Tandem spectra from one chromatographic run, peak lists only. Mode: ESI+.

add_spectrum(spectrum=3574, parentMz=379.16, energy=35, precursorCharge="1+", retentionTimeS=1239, moz=[129.03, 147.10, 171.12, 189.08, 212.95, 215.08, 269.09, 287.13, 305.09, 351.09, 361.06], RelativeIntensity=[5, 3, 5, 6, 2, 3, 4, 6, 100, 6, 8])

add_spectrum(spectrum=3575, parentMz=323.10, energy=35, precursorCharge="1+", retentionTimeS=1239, moz=[129.11, 147.17, 171.16, 189.11, 215.08, 233.01, 269.17, 287.19, 305.12], RelativeIntensity=[3, 5, 3, 7, 3, 3, 3, 4, 100])

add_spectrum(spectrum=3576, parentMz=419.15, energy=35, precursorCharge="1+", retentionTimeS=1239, moz=[187.15, 243.20, 285.18, 327.23, 345.19, 363.16, 401.10], RelativeIntensity=[5, 31, 5, 2, 4, 100, 4])

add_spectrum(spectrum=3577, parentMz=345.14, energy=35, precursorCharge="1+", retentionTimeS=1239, moz=[140.08, 204.19, 206.11, 259.22, 271.18, 301.18, 313.19, 327.10], RelativeIntensity=[11, 7, 100, 3, 3, 48, 14, 8])

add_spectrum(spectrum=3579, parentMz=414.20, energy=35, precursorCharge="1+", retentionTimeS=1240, moz=[323.13, 340.33, 341.02, 368.36, 371.28, 379.21, 395.46, 396.23, 396.91], RelativeIntensity=[30, 6, 20, 2, 7, 100, 3, 4, 10])

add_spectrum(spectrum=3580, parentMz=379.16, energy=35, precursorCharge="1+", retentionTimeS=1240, moz=[129.03, 147.09, 171.17, 189.06, 215.16, 269.13, 287.20, 305.13, 351.19, 361.02], RelativeIntensity=[5, 3, 4, 6, 3, 4, 7, 100, 7, 7])

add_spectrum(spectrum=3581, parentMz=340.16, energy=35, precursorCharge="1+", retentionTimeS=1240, moz=[105.01, 127.01, 230.98, 248.90, 287.06, 304.90, 316.17], RelativeIntensity=[5, 4, 32, 14, 20, 100, 4])

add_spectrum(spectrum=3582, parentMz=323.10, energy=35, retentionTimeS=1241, moz=[129.09, 147.12, 171.06, 189.11, 215.06, 233.14, 269.07, 287.14, 295.21, 305.14], RelativeIntensity=[4, 4, 3, 7, 3, 3, 2, 4, 5, 100])

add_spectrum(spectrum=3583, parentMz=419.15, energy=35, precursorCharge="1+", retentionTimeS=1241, moz=[187.16, 243.20, 285.22, 327.24, 345.25, 363.19, 401.22], RelativeIntensity=[5, 29, 4, 2, 3, 100, 3])

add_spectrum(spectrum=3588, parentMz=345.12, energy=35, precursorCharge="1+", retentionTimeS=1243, moz=[140.08, 204.20, 206.12, 215.22, 259.18, 271.20, 301.16, 313.26, 327.22], RelativeIntensity=[10, 6, 100, 4, 3, 5, 54, 13, 12])

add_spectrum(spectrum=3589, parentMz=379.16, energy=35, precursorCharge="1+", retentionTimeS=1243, moz=[129.09, 147.14, 171.18, 189.12, 213.04, 214.98, 233.14, 269.09, 287.07, 305.10, 351.10, 360.51, 361.17], RelativeIntensity=[4, 3, 4, 5, 3, 2, 2, 3, 5, 100, 9, 3, 9])

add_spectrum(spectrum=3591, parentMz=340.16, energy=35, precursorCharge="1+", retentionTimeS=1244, moz=[104.98, 127.08, 176.98, 231.01, 248.91, 252.20, 266.11, 287.07, 304.32, 304.99, 305.88, 316.25, 321.23, 322.24, 323.08], RelativeIntensity=[5, 4, 3, 32, 14, 2, 2, 18, 11, 100, 8, 16, 4, 4, 3])

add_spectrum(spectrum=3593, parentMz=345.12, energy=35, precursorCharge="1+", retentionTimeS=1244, moz=[140.08, 204.14, 206.13, 271.10, 301.19, 313.20, 327.19], RelativeIntensity=[10, 5, 100, 3, 22, 14, 7])

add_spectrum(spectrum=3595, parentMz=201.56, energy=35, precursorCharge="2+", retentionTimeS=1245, moz=[181.09, 183.08, 185.18, 189.35, 189.96, 192.15, 194.03, 201.52, 209.93], RelativeIntensity=[100, 8, 16, 9, 72, 4, 15, 2, 3])

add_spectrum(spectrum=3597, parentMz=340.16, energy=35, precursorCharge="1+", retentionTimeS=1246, moz=[104.94, 127.07, 231.02, 248.91, 266.10, 287.04, 304.30, 304.93, 305.99, 316.07, 321.22, 322.25], RelativeIntensity=[4, 5, 36, 17, 3, 22, 13, 100, 7, 5, 4, 2])

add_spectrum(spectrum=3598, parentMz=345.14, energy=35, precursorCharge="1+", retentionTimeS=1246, moz=[140.07, 204.05, 206.14, 301.15, 313.13, 327.22], RelativeIntensity=[9, 6, 100, 14, 14, 5])

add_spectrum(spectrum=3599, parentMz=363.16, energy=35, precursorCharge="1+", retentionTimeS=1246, moz=[319.23, 331.09, 345.18, 353.55, 354.16], RelativeIntensity=[2, 22, 100, 10, 3])

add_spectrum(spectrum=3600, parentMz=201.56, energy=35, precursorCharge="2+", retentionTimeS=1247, moz=[181.12, 183.11, 185.18, 189.81, 192.15, 193.87, 194.48, 201.23, 210.03], RelativeIntensity=[100, 5, 23, 90, 5, 18, 4, 4, 4])

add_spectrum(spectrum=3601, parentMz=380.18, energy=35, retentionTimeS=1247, moz=[187.18, 215.09, 305.13, 306.13, 345.32, 361.27, 362.94], RelativeIntensity=[4, 9, 5, 5, 4, 3, 100])

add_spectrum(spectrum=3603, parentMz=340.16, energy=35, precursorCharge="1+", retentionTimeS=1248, moz=[105.05, 127.09, 230.99, 232.04, 248.37, 249.12, 287.04, 304.91, 305.93, 321.38], RelativeIntensity=[4, 4, 30, 3, 3, 11, 17, 100, 8, 3])

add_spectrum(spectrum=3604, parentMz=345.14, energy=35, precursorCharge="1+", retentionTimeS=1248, moz=[140.12, 204.10, 206.12, 301.20, 313.24, 327.29], RelativeIntensity=[9, 6, 100, 11, 13, 4])

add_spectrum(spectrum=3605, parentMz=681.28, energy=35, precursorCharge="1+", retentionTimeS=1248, moz=[259.19, 301.20, 319.28, 337.21, 631.11, 645.20, 649.19, 663.26], RelativeIntensity=[3, 9, 14, 15, 10, 45, 3, 100])

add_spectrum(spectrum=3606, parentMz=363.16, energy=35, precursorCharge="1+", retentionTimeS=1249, moz=[331.10, 345.14, 353.75], RelativeIntensity=[22, 100, 14])

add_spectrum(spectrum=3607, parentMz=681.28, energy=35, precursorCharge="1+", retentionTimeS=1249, moz=[259.26, 301.17, 319.15, 320.25, 337.11, 338.18, 345.04, 631.11, 632.11, 645.16, 646.32, 649.23, 663.23, 664.29], RelativeIntensity=[4, 16, 22, 3, 23, 2, 3, 10, 3, 56, 9, 7, 100, 16])

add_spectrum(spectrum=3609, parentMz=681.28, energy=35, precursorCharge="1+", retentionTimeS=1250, moz=[259.15, 301.19, 319.20, 337.17, 631.06, 645.15, 646.27, 649.17, 663.24, 664.24], RelativeIntensity=[3, 10, 16, 17, 12, 55, 2, 2, 100, 4])

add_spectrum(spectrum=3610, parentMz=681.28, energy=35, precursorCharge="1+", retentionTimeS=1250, moz=[259.25, 301.14, 319.16, 337.11, 345.16, 631.12, 644.53, 645.19, 646.20, 649.22, 663.25, 664.22], RelativeIntensity=[3, 11, 17, 20, 2, 11, 4, 48, 3, 6, 100, 4])

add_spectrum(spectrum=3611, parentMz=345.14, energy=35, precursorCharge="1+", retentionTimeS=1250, moz=[140.09, 204.23, 206.08, 301.25, 313.24, 327.22], RelativeIntensity=[11, 6, 100, 12, 14, 5])

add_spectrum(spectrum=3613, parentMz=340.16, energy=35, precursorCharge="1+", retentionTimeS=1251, moz=[105.00, 127.01, 231.02, 248.95, 287.07, 304.90, 316.09, 322.17], RelativeIntensity=[5, 4, 31, 16, 20, 100, 4, 4])

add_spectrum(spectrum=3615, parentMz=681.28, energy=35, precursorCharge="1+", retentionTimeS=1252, moz=[259.26, 301.21, 319.23, 337.12, 631.16, 644.59, 645.23, 649.36, 663.22, 664.30], RelativeIntensity=[3, 10, 14, 17, 12, 6, 53, 2, 100, 4])

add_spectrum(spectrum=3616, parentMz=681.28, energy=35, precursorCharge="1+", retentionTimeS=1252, moz=[259.27, 301.22, 319.19, 337.14, 631.10, 632.16, 645.14, 646.20, 649.22, 663.24, 664.24], RelativeIntensity=[3, 13, 18, 21, 11, 2, 58, 6, 6, 100, 8])

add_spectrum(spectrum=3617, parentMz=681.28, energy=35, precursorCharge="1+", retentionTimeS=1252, moz=[259.22, 301.18, 302.16, 303.21, 313.28, 319.24, 320.18, 321.24, 337.18, 338.17, 339.15, 344.98, 347.32, 633.19, 645.46, 646.42, 647.32, 650.19, 651.30, 664.12, 665.37], RelativeIntensity=[3, 6, 6, 3, 2, 9, 9, 5, 9, 9, 7, 3, 3, 9, 4, 14, 44, 3, 8, 18, 100])

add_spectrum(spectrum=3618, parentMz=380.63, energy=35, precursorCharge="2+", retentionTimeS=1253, moz=[351.14, 360.14, 363.08, 368.88, 371.61], RelativeIntensity=[11, 100, 5, 59, 2])

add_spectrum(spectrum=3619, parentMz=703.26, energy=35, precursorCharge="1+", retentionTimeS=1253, moz=[227.11, 228.22, 341.24, 359.13, 367.21, 369.37, 527.37, 541.26, 611.26, 643.26, 671.18, 685.23], RelativeIntensity=[5, 2, 20, 32, 32, 7, 4, 2, 4, 38, 100, 4])

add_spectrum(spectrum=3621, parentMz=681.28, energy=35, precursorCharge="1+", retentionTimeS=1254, moz=[259.24, 301.22, 319.20, 337.11, 345.04, 631.15, 645.18, 646.18, 649.28, 663.22, 664.30], RelativeIntensity=[3, 9, 14, 17, 2, 11, 56, 2, 3, 100, 5])

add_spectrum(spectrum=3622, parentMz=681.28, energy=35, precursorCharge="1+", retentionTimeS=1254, moz=[259.18, 301.18, 313.30, 319.21, 337.13, 345.21, 631.11, 644.55, 645.17, 646.15, 649.24, 663.23, 664.26], RelativeIntensity=[3, 13, 2, 17, 23, 2, 13, 4, 54, 3, 6, 100, 6])

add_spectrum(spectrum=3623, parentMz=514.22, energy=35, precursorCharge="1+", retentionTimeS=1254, moz=[482.20, 496.24], RelativeIntensity=[100, 5])

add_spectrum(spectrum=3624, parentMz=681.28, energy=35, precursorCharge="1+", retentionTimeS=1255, moz=[259.44, 260.27, 301.22, 302.17, 303.35, 319.30, 320.29, 321.21, 337.12, 338.22, 339.26, 347.22, 512.38, 526.31, 615.17, 632.71, 633.35, 639.37, 645.16, 646.67, 647.38, 650.69, 651.35, 662.91, 664.77, 665.42, 666.61], RelativeIntensity=[2, 2, 8, 5, 2, 9, 12, 5, 8, 10, 7, 3, 13, 3, 2, 7, 8, 3, 3, 21, 39, 3, 13, 2, 30, 100, 3])

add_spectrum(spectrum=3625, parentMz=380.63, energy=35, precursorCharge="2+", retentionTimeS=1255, moz=[351.13, 360.13, 362.39, 363.22, 364.55, 368.29, 368.90, 369.73, 380.33], RelativeIntensity=[10, 100, 6, 7, 3, 6, 56, 4, 3])

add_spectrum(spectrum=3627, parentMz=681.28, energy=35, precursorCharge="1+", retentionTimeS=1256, moz=[259.14, 301.33, 319.24, 337.15, 524.31, 631.09, 645.15, 646.18, 649.25, 663.24, 664.28], RelativeIntensity=[3, 10, 15, 18, 2, 13, 55, 2, 3, 100, 5])

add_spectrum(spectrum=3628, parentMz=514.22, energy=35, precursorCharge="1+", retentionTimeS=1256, moz=[482.16, 496.33], RelativeIntensity=[100, 5])

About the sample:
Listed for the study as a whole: Medicago truncatula, blank sample
Mass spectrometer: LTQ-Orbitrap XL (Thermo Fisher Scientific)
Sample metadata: organism: Medicago truncatula; tissue: shoot; cultivar: Jemalong A17; treatment: 34S-labeled
Study: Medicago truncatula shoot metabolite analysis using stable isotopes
